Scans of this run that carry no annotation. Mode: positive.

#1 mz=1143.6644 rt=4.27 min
m/z:
226.119,233.128,261.124,262.125,279.134,300.172,354.180,369.195,376.187,377.191,378.189,387.205,453.244,468.263,469.268,475.257,476.258,486.277,552.315,553.321,648.453,663.399,711.386,713.438,762.459,763.461,857.002,900.539,906.037,906.539,927.498,955.570,956.075,956.562,1086.622,1143.666
rel_int:
120,326,871,77,216,121,146,106,999,203,73,140,194,163,92,186,59,59,318,59,50,55,62,69,66,54,66,70,177,137,84,151,201,98,59,221

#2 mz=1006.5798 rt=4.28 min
m/z:
101.071,147.074,185.127,226.119,227.106,233.121,243.146,244.129,245.131,246.135,261.122,323.172,354.172,407.192,453.242,454.256,504.246,505.249,506.249,507.294,533.307,552.317,600.315,603.316,687.383,687.890,762.462,773.421,805.811,873.560,889.526,890.036,890.533,904.506,981.598,982.101
rel_int:
28,52,34,105,38,38,25,999,139,35,22,116,38,51,42,23,520,160,30,23,26,75,29,55,36,23,22,23,26,22,47,46,23,25,28,52

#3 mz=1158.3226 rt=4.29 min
m/z:
86.096,199.180,227.175,298.177,340.260,415.256,426.236,454.303,485.239,572.332,572.834,598.323,666.362,694.380,711.407,784.946,785.448,785.949,814.465,814.967,824.494,862.482,863.487,866.479,866.983,871.009,871.513,933.519,937.576,952.540,953.042,953.543,1143.659,1144.660,1145.667,1158.322
rel_int:
190,589,999,168,256,226,320,226,218,324,202,240,190,162,347,608,493,273,215,187,220,485,254,176,168,275,262,180,170,405,340,204,797,459,168,704

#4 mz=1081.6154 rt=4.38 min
m/z:
136.076,169.132,197.128,205.117,280.163,282.182,298.175,390.230,390.731,408.226,425.749,426.244,448.230,455.274,456.277,482.291,482.791,538.832,539.334,572.331,572.830,666.361,716.428,716.929,729.408,780.952,781.449,784.949,785.448,837.493,850.489,862.481,863.485,894.535,918.858,933.522
rel_int:
215,208,227,268,277,225,232,425,156,177,999,609,205,305,224,624,293,348,258,577,378,175,175,165,214,225,219,364,309,151,207,355,164,158,194,145

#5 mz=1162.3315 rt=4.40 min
m/z:
183.148,226.118,244.166,309.156,323.173,327.167,355.235,422.243,436.258,440.251,469.280,493.278,511.289,512.292,596.378,624.372,625.375,687.385,687.887,688.390,688.888,696.414,697.377,743.926,905.491,946.536,952.534,999.067,999.571,1000.070,1051.603,1052.608,1053.602,1055.613,1056.116,1059.626
rel_int:
80,286,179,176,99,239,180,124,182,152,209,75,439,127,67,321,98,999,797,314,83,109,114,69,73,106,85,213,233,170,375,186,88,81,99,100

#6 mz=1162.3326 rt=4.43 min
m/z:
183.150,226.119,244.165,309.156,323.175,327.169,355.230,410.242,422.242,436.256,440.255,469.280,470.278,511.287,512.288,624.374,625.380,687.387,687.886,688.385,688.887,696.411,697.378,744.430,824.475,946.533,952.536,999.081,999.571,1000.076,1000.582,1051.603,1052.608,1056.112,1059.619,1060.633
rel_int:
139,352,213,181,166,177,82,84,127,185,174,235,90,400,84,273,106,999,622,293,139,110,109,103,91,89,106,214,210,203,95,320,158,105,126,97

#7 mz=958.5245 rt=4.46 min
m/z:
101.071,116.069,183.150,211.146,212.136,226.118,305.163,323.172,324.173,325.212,327.167,341.182,342.185,397.248,408.262,422.239,436.256,437.263,438.236,439.240,440.248,470.243,481.267,493.278,511.289,512.292,551.319,598.306,624.371,625.369,688.361,697.372,721.424,834.511,946.538,947.545
rel_int:
44,55,36,36,51,233,40,273,54,37,40,127,46,37,45,37,176,58,999,293,73,47,62,38,165,49,35,90,116,34,35,112,41,42,59,35

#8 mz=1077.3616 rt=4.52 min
m/z:
136.075,169.133,183.150,197.128,205.118,230.113,280.166,282.181,298.177,381.719,408.224,417.236,417.737,426.236,438.247,448.231,473.780,474.281,530.320,572.333,572.835,573.335,666.364,708.418,729.408,772.436,772.938,784.944,785.447,828.979,833.467,862.482,863.487,933.520,946.556,1059.637
rel_int:
308,290,246,315,452,236,496,274,377,236,287,587,256,518,597,223,431,293,391,999,561,219,216,209,336,348,232,372,367,215,240,568,306,279,289,212

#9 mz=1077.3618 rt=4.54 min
m/z:
136.075,169.134,183.149,197.128,205.119,211.143,230.113,280.165,282.181,298.176,365.206,381.718,408.226,415.257,417.236,417.738,426.236,438.247,448.232,470.274,473.779,474.279,530.320,572.332,572.834,573.333,729.406,772.435,772.935,784.947,785.448,833.467,862.483,863.487,933.525,946.556
rel_int:
377,353,392,451,601,278,428,645,337,523,284,355,301,299,549,422,715,716,358,309,477,304,419,999,705,280,490,322,302,329,395,289,695,377,297,317

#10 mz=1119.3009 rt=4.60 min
m/z:
183.148,198.123,226.119,227.122,309.154,323.171,324.156,327.168,341.182,342.185,355.236,422.247,436.258,440.250,511.289,512.299,533.311,565.317,624.376,625.380,696.414,697.371,719.396,887.481,888.484,905.496,906.496,923.497,946.538,952.540,999.572,1051.600,1052.610,1053.611,1056.108,1059.625
rel_int:
55,90,729,91,67,140,57,99,999,180,64,52,94,66,213,58,82,47,170,64,44,47,59,160,108,156,117,46,57,45,64,178,107,44,51,108

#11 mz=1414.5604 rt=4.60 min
m/z:
183.150,185.165,211.145,213.159,226.118,310.213,311.218,354.179,395.301,423.298,424.302,453.248,552.314,553.322,663.381,666.362,682.886,762.456,784.950,785.448,862.488,863.485,875.538,893.525,894.030,974.614,1143.666,1144.665,1308.485,1308.739,1308.983,1361.262,1361.514,1361.770,1362.031,1414.560
rel_int:
548,273,539,448,217,999,174,316,240,563,136,363,423,122,82,112,83,108,105,100,211,107,91,117,142,139,166,108,84,90,97,148,115,165,126,322

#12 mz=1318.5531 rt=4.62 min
m/z:
205.118,226.118,272.175,280.167,300.171,354.179,369.193,387.204,408.225,426.237,453.248,468.264,469.267,486.273,552.316,572.334,572.833,663.417,666.356,784.948,785.449,785.951,856.506,857.006,862.483,863.487,906.039,906.538,907.042,933.525,955.573,956.075,956.578,1143.660,1144.666,1145.667
rel_int:
223,361,227,209,516,688,492,541,194,487,483,591,232,311,499,625,385,206,204,647,554,261,244,269,621,253,468,533,311,190,545,566,392,999,644,241

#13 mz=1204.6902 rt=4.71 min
m/z:
183.150,205.119,211.143,226.119,227.176,233.128,255.166,261.124,279.135,309.155,323.173,327.168,352.222,354.177,355.234,376.188,377.193,436.252,453.246,511.290,552.316,553.318,572.333,572.831,624.375,663.383,697.377,862.488,1051.603,1052.598,1056.112,1143.663,1144.657,1165.166,1165.680,1166.180
rel_int:
355,155,248,404,206,332,125,555,117,110,244,264,198,323,147,999,208,167,286,252,222,153,121,172,312,132,159,137,274,145,155,189,114,115,255,143

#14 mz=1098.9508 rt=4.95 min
m/z:
116.070,157.097,185.092,211.142,226.120,227.103,242.115,242.150,244.129,268.130,269.131,286.141,287.143,324.230,353.215,355.205,363.203,371.231,372.233,381.215,382.216,399.225,400.227,421.287,452.290,507.228,508.230,567.356,662.429,732.336,845.427,1060.268,1060.600,1060.931,1061.265,1098.953
rel_int:
254,150,243,94,451,436,110,191,228,773,113,999,137,84,142,92,108,557,111,760,191,771,175,90,234,234,81,163,82,89,153,166,250,240,151,414

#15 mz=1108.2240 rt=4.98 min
m/z:
115.088,183.149,198.126,211.143,226.118,227.123,231.095,248.125,257.124,323.175,327.169,328.152,339.201,340.161,345.178,346.182,347.181,388.168,408.262,436.258,437.262,453.250,470.246,473.248,555.318,556.323,566.324,598.306,640.375,640.884,697.373,780.427,781.426,893.490,995.533,1016.084
rel_int:
39,98,111,99,552,41,36,46,45,80,81,48,60,38,999,179,41,39,92,340,113,46,77,39,130,39,41,95,60,35,54,156,64,44,39,50

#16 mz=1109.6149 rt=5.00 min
m/z:
101.071,183.149,198.122,211.146,226.118,227.123,229.156,248.125,323.173,327.168,328.149,339.207,340.162,341.163,344.201,345.177,346.179,408.253,436.256,437.256,452.292,453.246,473.243,555.317,566.329,598.306,620.352,640.385,640.889,681.396,749.388,780.429,959.533,960.532,995.037,995.538
rel_int:
51,140,59,134,491,103,92,86,79,83,64,59,173,71,62,999,167,51,290,94,54,156,85,134,116,57,68,92,51,80,95,211,70,85,64,61

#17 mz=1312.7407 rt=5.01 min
m/z:
211.144,226.119,227.175,268.167,282.180,340.163,367.236,410.240,411.247,453.246,473.242,480.318,523.329,566.333,683.379,733.432,776.472,862.473,863.479,874.816,973.512,974.010,1010.896,1011.234,1011.561,1051.582,1052.075,1052.582,1071.568,1072.072,1072.601,1073.622,1108.620,1128.616,1311.226,1312.732
rel_int:
297,460,245,404,394,624,558,999,221,585,320,469,229,708,232,350,204,434,269,221,306,202,205,401,264,437,377,303,396,408,468,310,200,260,423,361

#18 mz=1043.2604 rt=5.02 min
m/z:
70.065,101.071,183.149,198.126,211.143,226.119,227.101,260.105,323.172,327.165,339.207,341.182,342.187,388.162,436.260,437.261,438.237,439.237,440.249,470.246,484.788,507.232,511.288,598.302,624.375,640.380,640.883,697.375,721.429,894.003,903.263,946.547,1015.826,1016.085,1016.337,1016.589
rel_int:
36,81,115,57,112,296,53,38,193,68,42,66,58,43,167,44,999,216,77,68,46,53,73,72,80,75,58,37,37,41,53,51,40,49,45,47

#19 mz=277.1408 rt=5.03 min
m/z:
173.051,201.046,202.050,219.055,220.062
rel_int:
121,999,67,499,50

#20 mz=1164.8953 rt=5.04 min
m/z:
115.086,183.149,185.091,198.124,211.144,226.118,227.120,230.110,248.124,268.130,286.138,287.143,323.172,327.167,328.152,339.204,345.177,346.181,347.185,356.198,371.231,381.214,382.211,399.223,400.232,408.264,436.257,437.261,470.245,507.227,555.313,556.322,598.305,697.378,780.429,781.430
rel_int:
29,73,39,59,44,354,32,41,58,113,158,33,60,67,62,27,999,181,30,36,72,146,35,142,33,78,271,61,25,38,102,52,39,46,235,67

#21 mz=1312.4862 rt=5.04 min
m/z:
183.150,211.144,226.119,227.176,268.167,282.182,340.163,344.200,367.235,390.239,410.241,411.247,453.247,473.242,480.319,523.323,566.331,578.310,683.382,733.433,776.470,862.478,863.476,973.511,974.008,1011.229,1011.566,1051.578,1052.078,1052.583,1071.566,1072.069,1072.572,1072.615,1073.616,1108.628
rel_int:
169,268,495,245,395,253,679,199,469,197,999,251,566,243,453,218,546,188,160,349,246,360,227,171,217,312,296,321,334,231,292,446,320,453,260,202

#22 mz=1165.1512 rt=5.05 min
m/z:
70.066,115.086,183.151,185.095,198.124,211.145,226.119,227.119,230.112,248.121,268.132,286.141,323.171,327.168,328.152,339.201,345.179,346.184,347.185,363.210,371.230,381.213,382.213,388.164,399.228,408.261,436.256,437.255,438.238,487.278,507.226,555.317,598.303,697.372,780.431,781.430
rel_int:
55,39,62,33,79,71,463,45,33,55,140,183,85,67,50,50,999,196,46,40,96,173,42,39,111,53,300,86,39,35,46,135,73,60,173,82

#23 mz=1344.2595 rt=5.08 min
m/z:
226.119,227.102,268.129,286.140,323.172,324.174,327.166,341.181,342.184,371.229,381.214,399.225,436.257,438.237,439.240,440.247,507.227,511.291,551.322,598.303,624.371,697.375,721.430,946.543,1059.632,1060.627,1061.608,1292.721,1293.043
rel_int:
121,30,51,61,129,30,25,62,21,36,55,72,65,999,202,63,20,47,31,22,56,26,22,26,55,30,26,22,24

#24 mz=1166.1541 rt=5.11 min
m/z:
116.071,226.119,227.176,229.154,312.167,340.163,341.165,344.194,390.241,425.250,453.248,454.253,473.241,474.243,538.338,566.331,567.336,681.396,682.400,683.378,733.430,734.438,788.435,856.953,857.462,862.474,863.478,995.537,1030.537,1051.578,1052.081,1052.572,1072.613,1073.620,1108.116,1108.620
rel_int:
139,517,294,413,245,999,224,143,221,255,946,219,346,112,153,742,247,428,155,200,328,162,116,179,178,319,180,115,132,434,478,251,337,204,144,146

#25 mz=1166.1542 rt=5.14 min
m/z:
86.096,198.123,226.118,227.176,229.154,312.168,340.160,341.164,344.195,390.242,425.251,436.253,453.247,454.248,473.238,549.299,566.333,567.336,578.300,681.396,682.403,683.382,687.386,687.889,733.430,734.437,788.440,862.475,863.474,1051.584,1052.077,1052.589,1053.068,1072.613,1073.623,1108.621
rel_int:
112,125,542,341,368,243,852,158,207,184,266,131,999,246,248,154,713,236,133,384,186,174,190,184,257,180,147,366,172,363,361,268,113,379,238,134

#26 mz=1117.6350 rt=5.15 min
m/z:
120.081,169.097,199.180,211.144,226.119,227.177,244.165,268.165,318.146,340.163,367.236,390.237,410.240,453.246,473.243,480.320,566.331,567.331,572.329,578.330,584.309,584.810,621.866,671.399,677.400,682.369,682.869,683.379,733.433,776.471,862.478,889.555,1051.579,1052.079,1072.613,1073.618
rel_int:
310,392,289,380,811,474,449,669,394,999,652,344,872,769,522,300,856,323,292,310,870,551,402,389,316,573,473,372,508,413,454,578,303,326,537,358

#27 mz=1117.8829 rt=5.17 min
m/z:
120.081,169.097,183.150,199.180,211.144,226.119,227.174,244.166,268.166,318.145,340.162,367.236,390.240,410.240,425.251,453.247,473.242,480.320,566.334,584.310,584.810,621.865,671.402,671.903,677.401,682.369,682.874,683.376,733.432,776.469,862.475,889.555,942.500,975.564,1072.609,1073.621
rel_int:
328,330,283,257,312,768,436,420,652,302,953,409,311,916,289,740,390,283,787,999,617,313,447,269,324,466,396,488,452,472,332,569,258,257,416,313

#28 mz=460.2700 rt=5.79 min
m/z:
107.084,119.085,120.087,129.057,135.081,136.083,147.064,281.142
rel_int:
94,999,126,38,612,41,52,28

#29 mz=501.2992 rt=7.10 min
m/z:
120.965,195.002,341.306,342.303,381.292,443.255,444.276,461.266,462.272
rel_int:
92,116,368,57,47,108,29,999,136

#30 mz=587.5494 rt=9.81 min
m/z:
558.033,587.552
rel_int:
36,999

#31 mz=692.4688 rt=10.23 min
m/z:
133.085,190.901,521.381,692.470
rel_int:
27,36,54,999

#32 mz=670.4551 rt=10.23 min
m/z:
166.090,670.454
rel_int:
18,999

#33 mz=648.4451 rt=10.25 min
m/z:
89.059,144.086,177.109,264.268,648.442
rel_int:
14,9,10,10,999

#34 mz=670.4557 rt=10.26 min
m/z:
670.457
rel_int:
999

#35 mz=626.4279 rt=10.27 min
m/z:
144.077,177.118,456.989,478.988,540.005,541.010,559.016,622.030,623.032,624.036,626.431
rel_int:
22,13,14,14,19,54,20,29,659,200,999

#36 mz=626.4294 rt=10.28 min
m/z:
144.078,177.108,477.007,478.997,540.005,541.009,542.009,622.028,623.033,624.035,626.430
rel_int:
10,11,11,20,10,42,11,18,432,120,999

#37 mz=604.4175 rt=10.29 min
m/z:
133.086,144.076,166.090,177.112,377.210,601.527,604.416
rel_int:
7,11,8,7,6,8,999

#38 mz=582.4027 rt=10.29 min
m/z:
89.060,144.078,177.108,188.102,377.212,582.402
rel_int:
7,11,11,8,8,999

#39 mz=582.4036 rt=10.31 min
m/z:
89.060,133.086,144.076,177.112,582.403
rel_int:
9,7,7,8,999

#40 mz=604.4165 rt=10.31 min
m/z:
89.060,133.087,144.076,177.110,569.317,604.417
rel_int:
10,7,9,11,7,999

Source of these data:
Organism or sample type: Homo sapiens
Instrument: maXis
Preparation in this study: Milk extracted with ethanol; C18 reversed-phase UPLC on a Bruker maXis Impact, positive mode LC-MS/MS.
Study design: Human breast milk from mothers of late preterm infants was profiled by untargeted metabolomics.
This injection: extract: ethanol; material: breast milk; clinical group: healthy; method: C18 RP-UPLC, positive mode, Bruker maXis Impact
Keywords: SEED, untargeted metabolomics, human breast milk
Accession: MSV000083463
